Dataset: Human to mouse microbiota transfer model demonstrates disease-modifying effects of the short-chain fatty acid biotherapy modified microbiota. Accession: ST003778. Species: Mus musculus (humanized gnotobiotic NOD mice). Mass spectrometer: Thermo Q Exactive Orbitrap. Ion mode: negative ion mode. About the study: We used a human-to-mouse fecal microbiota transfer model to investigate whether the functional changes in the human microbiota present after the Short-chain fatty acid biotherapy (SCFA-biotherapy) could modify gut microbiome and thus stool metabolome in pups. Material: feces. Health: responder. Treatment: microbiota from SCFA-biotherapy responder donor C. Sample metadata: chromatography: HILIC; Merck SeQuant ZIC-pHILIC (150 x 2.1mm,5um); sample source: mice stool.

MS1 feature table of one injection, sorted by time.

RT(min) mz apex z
10.35 390.164 2.3e5 -
10.36 227.004 1.9e6 -
10.36 153.039 4.1e5 -
10.36 677.341 2.9e5 -
10.36 110.025 2.7e5 -
10.38 159.535 5.4e5 -
10.38 135.066 3.8e5 -
10.38 225.031 3.1e5 -
10.38 246.989 2.7e5 -
10.38 251.023 2.7e5 -
10.39 271.082 1.5e6 -
10.39 284.044 1.0e6 -
10.39 253.130 5.2e5 -
10.39 570.135 4.1e5 -
10.39 326.111 3.8e5 -
10.39 294.084 3.2e5 -
10.39 356.098 2.8e5 -
10.39 212.000 2.8e5 -
10.39 440.086 2.3e5 -
10.41 297.109 1.4e6 -
10.41 285.109 1.1e6 -
10.41 317.124 6.7e5 -
10.41 263.078 6.3e5 -
10.41 181.087 4.0e5 -
10.41 291.018 2.5e5 -
10.41 309.019 2.2e5 -
10.41 289.141 2.2e5 -
10.42 320.077 1.7e6 1
10.42 127.040 9.4e5 -
10.42 363.142 8.7e5 -
10.42 396.129 5.8e5 -
10.42 289.165 3.6e5 -
10.42 273.098 3.3e5 -
10.42 87.009 2.9e5 -
10.42 241.083 2.9e5 -
10.42 282.062 2.6e5 -
10.42 401.107 2.3e5 -
10.42 177.022 2.2e5 -
10.44 321.108 3.7e5 -
10.44 94.030 3.4e5 -
10.44 213.077 3.1e5 -
10.44 399.151 2.4e5 -
10.44 216.051 2.4e5 -
10.44 342.118 2.3e5 -
10.44 320.097 2.3e5 -
10.44 394.060 2.1e5 -
10.45 255.043 8.0e5 3
10.45 258.077 3.0e5 -
10.45 187.036 2.5e5 -
10.45 352.103 2.3e5 -
10.47 205.035 2.4e6 -
10.47 383.571 1.7e6 2
10.47 527.160 9.3e5 -
10.47 134.049 9.2e5 -
10.47 192.088 6.6e5 -
10.47 287.103 6.0e5 -
10.47 487.305 4.9e5 -
10.47 177.077 4.0e5 -
10.47 232.114 3.1e5 -
10.47 258.146 2.5e5 -
10.47 147.045 2.1e5 -
10.48 191.013 9.9e5 -
10.48 767.145 9.9e5 1
10.48 152.036 8.6e5 -
10.48 265.093 5.1e5 -
10.48 108.045 4.1e5 -
10.48 263.023 4.1e5 -
10.48 335.133 4.0e5 -
10.48 129.019 3.9e5 -
10.48 367.114 3.0e5 -
10.48 343.082 2.6e5 -
10.48 339.155 2.5e5 -
10.48 193.050 2.5e5 -
10.48 227.103 2.2e5 -
10.48 332.016 2.2e5 -
10.48 338.089 2.1e5 -
10.50 133.050 2.1e6 -
10.50 283.094 1.7e6 1
10.50 155.035 9.0e5 -
10.50 173.045 8.4e5 -
10.50 181.572 7.9e5 -
10.50 231.087 6.0e5 -
10.50 165.003 5.0e5 -
10.50 263.066 4.5e5 -
10.50 129.039 4.4e5 -
10.50 351.156 2.6e5 -
10.50 267.098 2.5e5 -
10.52 396.188 1.5e6 1
10.52 243.018 5.7e5 -
10.52 307.103 5.0e5 -
10.52 465.234 4.9e5 -
10.52 229.108 3.7e5 -
10.52 274.046 3.6e5 -
10.52 191.020 2.7e5 -
10.52 384.129 2.4e5 -
10.52 298.091 2.2e5 -
10.53 331.013 1.1e6 -
10.53 361.114 8.1e5 -
10.53 268.060 6.3e5 -
10.53 114.019 5.1e5 -
10.53 356.147 4.4e5 -
10.53 174.060 2.7e5 -
10.53 357.142 2.3e5 -
10.55 186.041 5.5e5 -
10.55 478.112 4.1e5 -
10.55 168.066 2.7e5 -
10.55 301.058 2.6e5 -
10.55 677.495 2.4e5 -
10.55 142.087 2.3e5 -
10.56 184.061 2.4e6 -
10.56 199.098 4.0e5 -
10.56 180.044 3.4e5 -
10.56 233.010 2.2e5 -
10.58 537.124 8.1e5 -
10.58 248.017 3.6e5 -
10.58 318.119 3.5e5 -
10.58 156.030 3.0e5 -
10.58 138.019 2.3e5 -
10.59 180.052 1.4e6 -
10.59 260.114 6.5e5 -
10.59 324.102 4.4e5 -
10.59 315.093 3.3e5 -
10.59 342.131 3.2e5 -
10.59 368.145 3.0e5 -
10.59 364.126 3.0e5 -
10.59 345.080 2.7e5 -
10.59 254.114 2.5e5 -
10.59 361.094 2.2e5 -
10.61 204.051 2.5e6 -
10.61 162.077 1.2e6 -
10.61 121.058 6.2e5 -
10.61 229.083 5.2e5 -
10.61 103.040 4.2e5 -
10.61 303.145 3.2e5 -
10.61 140.035 2.6e5 -
10.61 243.087 2.3e5 -
10.61 337.140 2.1e5 -
10.62 297.036 7.6e5 -
10.62 121.041 5.3e5 -
10.62 325.094 2.9e5 -
10.62 250.072 2.6e5 -
10.62 100.982 2.4e5 -
10.62 192.070 2.1e5 -
10.64 243.124 1.9e6 -
10.64 221.012 9.0e5 -
10.64 161.034 8.2e5 -
10.64 399.082 6.8e5 -
10.64 370.059 5.6e5 -
10.64 278.090 3.6e5 -
10.64 227.036 3.3e5 -
10.64 245.114 2.8e5 -
10.65 237.098 1.1e6 -
10.65 140.054 1.0e6 -
10.65 167.002 6.7e5 -
10.65 480.127 4.4e5 -
10.65 228.932 3.9e5 -
10.65 411.203 3.4e5 -
10.65 184.073 3.4e5 -
10.67 209.103 6.0e5 -
10.67 239.023 4.5e5 -
10.67 117.019 4.4e5 -
10.67 165.066 4.2e5 -
10.67 208.072 3.4e5 -
10.68 149.045 2.5e6 -
10.68 325.114 2.4e6 -
10.68 341.147 2.3e6 1
10.68 595.130 1.4e6 1
10.68 303.072 9.3e5 -
10.68 125.900 9.3e5 -
10.68 238.072 7.8e5 -
10.68 154.062 5.3e5 -
10.68 288.072 4.7e5 -
10.68 259.045 3.7e5 -
10.68 463.087 3.3e5 -
10.70 339.072 8.3e5 -
10.70 225.077 5.7e5 -
10.70 184.098 4.1e5 -
10.70 293.088 4.0e5 -
10.70 269.114 3.1e5 -
10.70 173.093 2.6e5 -
10.71 120.050 7.4e5 -
10.71 327.119 6.6e5 -
10.71 273.110 5.1e5 -
10.71 111.020 2.8e5 -
10.73 206.102 1.8e6 -
10.73 114.056 1.5e6 -
10.73 189.088 6.6e5 -
10.73 283.068 5.4e5 -
10.73 262.003 4.5e5 -
10.73 333.028 4.2e5 -
10.73 162.063 4.2e5 -
10.74 123.902 1.4e6 -
10.74 269.026 4.5e5 -
10.74 132.045 4.2e5 -
10.76 206.072 2.3e6 -
10.76 297.061 1.5e6 2
10.76 142.543 1.1e6 -
10.76 256.094 9.4e5 -
10.76 293.114 8.0e5 -
10.76 258.061 6.8e5 -
10.76 306.119 5.0e5 -
10.76 290.002 4.9e5 -
10.76 140.049 4.3e5 -
10.77 435.080 2.5e6 1
10.77 206.078 2.4e6 -
10.77 274.093 1.5e6 -
10.77 157.062 1.1e6 -
10.77 227.059 9.5e5 -
10.77 331.118 8.7e5 -
10.77 368.098 8.4e5 -
10.77 180.066 7.5e5 -
10.77 222.007 3.4e5 -
10.79 206.019 2.2e6 -
10.79 215.083 1.6e6 -
10.79 456.057 6.5e5 -
10.79 130.051 5.9e5 -
10.79 144.045 5.9e5 -
10.79 134.061 5.8e5 -
10.79 328.151 5.2e5 -
10.79 284.125 4.0e5 -
10.80 169.050 1.0e6 -
10.80 118.029 7.0e5 -
10.80 338.110 5.6e5 -
10.80 145.050 5.5e5 -
10.80 432.059 5.4e5 -
10.80 210.077 5.1e5 -
10.80 94.030 4.9e5 -
10.80 518.088 4.3e5 -
10.80 209.012 3.5e5 -
10.82 188.035 1.9e6 -
10.82 147.032 1.8e6 -
10.82 389.156 1.0e6 -
10.82 248.077 6.8e5 -
10.82 214.082 6.8e5 -
10.82 327.072 6.8e5 -
10.82 438.104 6.2e5 -
10.82 298.104 5.4e5 -
10.82 384.094 4.1e5 -
10.83 474.125 2.1e6 1
10.83 94.980 1.9e6 -
10.83 187.061 1.5e6 -
10.83 496.107 1.4e6 -
10.83 146.046 1.2e6 -
10.83 329.048 1.0e6 -
10.83 232.072 6.1e5 -
10.83 365.099 5.5e5 -
10.83 215.103 4.8e5 -
10.85 268.020 2.5e6 -
10.85 227.041 2.0e6 -
10.85 282.029 1.8e6 -
10.85 227.000 1.7e6 -
10.85 249.005 1.1e6 -
10.85 224.093 9.7e5 -
10.85 194.057 9.3e5 -
10.85 230.022 8.4e5 -
10.85 433.088 8.3e5 -
10.85 171.102 8.0e5 -
10.85 153.029 7.7e5 -
10.85 127.040 6.5e5 -
10.85 157.013 5.2e5 -
10.85 254.103 4.6e5 -
10.85 96.960 4.2e5 -
10.85 92.065 3.9e5 -
10.86 242.022 2.5e6 -
10.86 264.074 8.9e5 -
10.86 244.019 8.9e5 -
10.86 93.045 8.5e5 -
10.86 276.098 7.2e5 -
10.86 323.077 6.8e5 -
10.86 283.093 6.6e5 -
10.86 197.056 6.5e5 -
10.86 451.219 6.4e5 -
10.86 131.035 6.1e5 -
10.86 398.054 5.5e5 -
10.86 106.980 5.4e5 -
10.88 271.096 1.3e6 -
10.88 535.154 8.5e5 -
10.88 250.039 7.7e5 -
10.88 135.066 7.3e5 -
10.88 128.071 6.9e5 -
10.88 252.087 5.9e5 -
10.88 220.072 4.7e5 -
10.88 123.056 4.4e5 -
10.88 392.098 3.4e5 -
10.89 272.125 1.6e6 -
10.89 288.109 1.0e6 -
10.89 192.005 7.1e5 -
10.89 363.127 5.6e5 -
10.89 247.082 5.4e5 -
10.89 123.033 2.7e5 -
10.92 227.036 8.1e5 -
10.92 325.140 5.5e5 -
10.92 306.129 3.9e5 -
10.92 144.958 3.7e5 -
10.92 373.175 3.5e5 -
10.92 235.028 2.7e5 -
10.92 147.066 2.3e5 -
10.94 175.025 7.5e5 -
10.94 267.096 7.2e5 -
10.94 282.252 4.9e5 -
10.94 261.062 4.9e5 -
10.94 351.156 4.3e5 -
10.94 202.035 3.3e5 -
10.94 303.051 2.9e5 -
10.94 199.072 2.8e5 -
10.95 181.087 5.2e5 -
10.95 184.033 4.4e5 -
10.95 273.087 4.1e5 -
10.95 131.091 4.1e5 -
10.95 299.075 3.3e5 -
10.95 255.098 2.7e5 -
10.95 180.078 2.6e5 -
10.95 214.045 2.5e5 -
10.95 113.036 2.2e5 -
10.97 305.125 2.3e6 -
10.97 299.136 2.0e6 1
10.97 166.054 1.5e6 -
10.97 341.087 3.4e5 -
10.97 163.040 3.3e5 -
10.97 173.009 2.8e5 -
10.97 294.084 2.5e5 -
10.98 397.161 8.3e5 -
10.98 350.071 5.1e5 -
10.98 312.108 3.2e5 -
10.98 138.020 3.1e5 -
10.98 241.120 2.7e5 -
10.98 390.151 2.6e5 -
10.98 165.019 2.4e5 -
10.98 213.041 2.2e5 -
11.00 137.104 2.2e6 -
11.00 115.004 5.8e5 -
11.00 563.139 4.7e5 -
11.00 265.093 4.3e5 -
11.00 150.042 3.9e5 -
11.00 298.056 3.2e5 -
11.00 310.018 2.7e5 -
11.00 194.093 2.7e5 -
11.00 221.078 2.5e5 -
11.00 126.056 2.3e5 -
11.00 156.067 2.1e5 -
11.01 309.146 4.1e5 -
11.01 171.066 3.5e5 -
11.01 236.055 3.0e5 -
11.01 180.066 2.7e5 -
11.03 185.045 2.3e6 -
11.03 176.056 1.8e6 -
11.04 154.051 1.1e6 -
11.04 120.050 7.0e5 -
11.04 182.013 5.3e5 -
11.04 191.020 4.0e5 -
11.04 328.103 3.7e5 -
11.04 232.055 2.9e5 -
11.04 198.040 2.9e5 -
11.04 193.051 2.3e5 -
11.04 111.045 2.3e5 -
11.06 307.105 7.2e5 -
11.06 224.059 4.9e5 -
11.06 301.140 4.8e5 -
11.06 251.023 3.2e5 -
11.06 211.061 2.4e5 -
11.08 305.088 8.0e5 -
11.08 283.130 7.0e5 -
11.08 160.081 4.5e5 -
11.08 250.072 3.6e5 -
11.08 213.077 3.2e5 -
11.09 203.056 2.1e6 -
11.09 276.073 1.7e6 -
11.09 293.176 7.2e5 -
11.09 285.061 4.3e5 -
11.09 181.060 4.2e5 -
11.09 316.151 2.7e5 -
11.11 261.134 4.7e5 -
11.11 360.141 4.2e5 -
11.11 241.083 4.1e5 -
11.11 144.030 3.7e5 -
11.11 259.071 2.9e5 -
11.11 213.052 2.6e5 -
11.11 413.156 2.3e5 -
11.12 204.030 1.6e6 -
11.12 218.067 1.3e6 -
11.12 304.104 7.5e5 -
11.12 211.072 6.0e5 -
11.12 234.052 4.9e5 -
11.12 182.057 4.3e5 -
11.12 140.049 2.9e5 -
11.12 138.039 2.4e5 -
11.12 351.083 2.4e5 -
11.14 137.024 2.9e5 -
11.14 488.307 2.3e5 -
11.15 185.057 7.5e5 -
11.15 332.077 7.3e5 -
11.15 323.123 6.0e5 -
11.15 246.062 3.5e5 -
11.15 203.021 2.7e5 -
11.17 189.034 1.1e6 -
11.17 178.073 9.1e5 -
11.17 277.129 6.2e5 -
11.17 174.077 4.3e5 -
11.17 565.118 3.1e5 -
11.17 295.130 2.9e5 -
